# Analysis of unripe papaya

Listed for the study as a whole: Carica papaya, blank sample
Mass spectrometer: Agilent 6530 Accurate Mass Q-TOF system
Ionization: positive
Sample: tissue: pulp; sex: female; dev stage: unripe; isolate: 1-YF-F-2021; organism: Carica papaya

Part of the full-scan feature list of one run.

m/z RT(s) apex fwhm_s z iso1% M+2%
141.957 596 1.3e4 22 - - -
158.964 598 8.0e3 49 - - -
110.008 601 1.1e4 23 - - -
141.955 614 1.2e4 4 - - -
127.069 615 6.3e3 4 1 10 -
151.033 616 6.2e3 4 - - -
110.008 618 1.1e4 4 - - -
127.071 621 6.9e3 5 - - -
127.069 622 6.7e3 3 - - -
141.955 624 1.3e4 3 - - -
151.034 628 6.3e3 30 - - -
127.023 635 6.7e3 16 - - -
141.958 639 1.3e4 170 - - -
127.025 640 6.0e3 4 - - -
110.008 642 1.1e4 5 - - -
127.024 650 6.4e3 7 - - -
922.010 651 8.7e3 8 - - -
922.010 656 1.4e4 4 1 22 3
922.010 669 2.8e4 1 1 19 -
110.008 676 1.2e4 37 - - -
922.010 678 7.6e3 5 - - -
127.024 682 6.5e3 100 - - -
151.035 689 6.4e3 211 - - -
922.010 696 2.7e4 3 1 22 -
110.008 700 1.1e4 19 - - -
922.010 703 7.3e3 3 1 21 -
110.008 704 1.1e4 51 - - -
922.010 707 1.5e4 4 1 19 -
158.964 713 6.6e3 43 - - -
922.010 721 3.6e4 1 1 20 -
121.051 721 5.9e3 2 - - -
922.010 730 8.5e3 6 - - -
922.010 734 1.2e4 1 - - -
922.010 736 1.6e4 4 1 21 -
127.071 744 7.7e3 115 - - -
922.010 750 2.5e4 1 1 20 -
141.955 752 9.5e3 4 - - -
922.010 755 6.0e3 2 1 22 -
922.010 758 1.3e4 1 1 23 -
158.966 758 5.9e3 3 - - -
158.964 759 6.0e3 40 - - -
922.010 760 1.3e4 4 1 23 -
922.010 774 3.1e4 1 1 18 -
127.071 774 8.2e3 53 - - -
922.010 781 1.2e4 1 1 17 -
922.010 783 1.2e4 4 1 22 -
922.010 797 3.4e4 1 1 21 -
922.010 807 6.3e3 5 1 23 -
127.072 809 8.2e3 60 - - -
922.010 812 1.0e4 4 - - -
141.958 816 7.7e3 45 - - -
298.097 824 3.4e4 7 1 16 6
922.010 825 3.4e4 1 1 19 -
205.096 832 1.2e4 7 1 16 -
188.069 832 7.6e3 7 - - -
922.010 832 1.1e4 1 1 21 -
922.010 848 2.3e4 2 1 21 -
110.009 852 8.7e3 37 - - -
922.010 856 1.3e4 1 - - -
141.958 858 7.1e3 72 - - -
922.010 858 1.2e4 4 1 19 -
418.244 864 1.0e5 7 1 21 4
110.009 869 9.2e3 60 - - -
922.010 872 3.0e4 1 1 21 -
127.072 875 7.6e3 27 - - -
922.010 881 6.3e3 5 - - -
922.010 884 9.8e3 1 1 20 -
922.010 898 3.2e4 2 1 23 -
121.051 898 6.7e3 1 - - -
922.010 904 8.5e3 1 1 24 -
922.010 906 9.7e3 4 1 21 -
130.159 915 1.5e4 5 1 10 -
922.010 919 2.9e4 1 1 18 -
272.185 926 1.1e4 8 1 18 -
141.960 928 5.8e3 3 - - -
922.010 931 1.0e4 4 1 23 -
141.958 935 6.8e3 9 1 7 -
922.010 944 1.9e4 2 1 23 -
922.010 951 5.9e3 3 1 21 -
256.191 954 8.1e5 7 1 15 2
238.180 955 7.6e3 6 1 20 -
922.010 956 1.0e4 4 - - -
110.009 968 8.3e3 149 - - -
922.010 969 2.3e4 1 1 20 -
388.254 973 6.8e3 6 - - -
922.010 976 8.9e3 1 - - -
372.202 976 6.0e3 5 1 27 -
922.010 992 2.1e4 1 1 21 -
432.280 996 7.5e3 5 - - -
922.010 1000 6.4e3 5 - - -
141.958 1002 6.2e3 65 - - -
922.010 1006 1.2e4 4 1 19 -
922.010 1019 2.4e4 1 1 18 -
922.010 1030 9.4e3 4 - - -
922.010 1044 2.3e4 1 1 21 -
247.185 1047 6.8e3 6 - - -
922.010 1048 7.1e3 1 - - -
922.010 1051 7.5e3 4 1 26 -
475.352 1052 2.0e4 5 1 33 -
238.180 1053 3.4e4 5 2 36 -
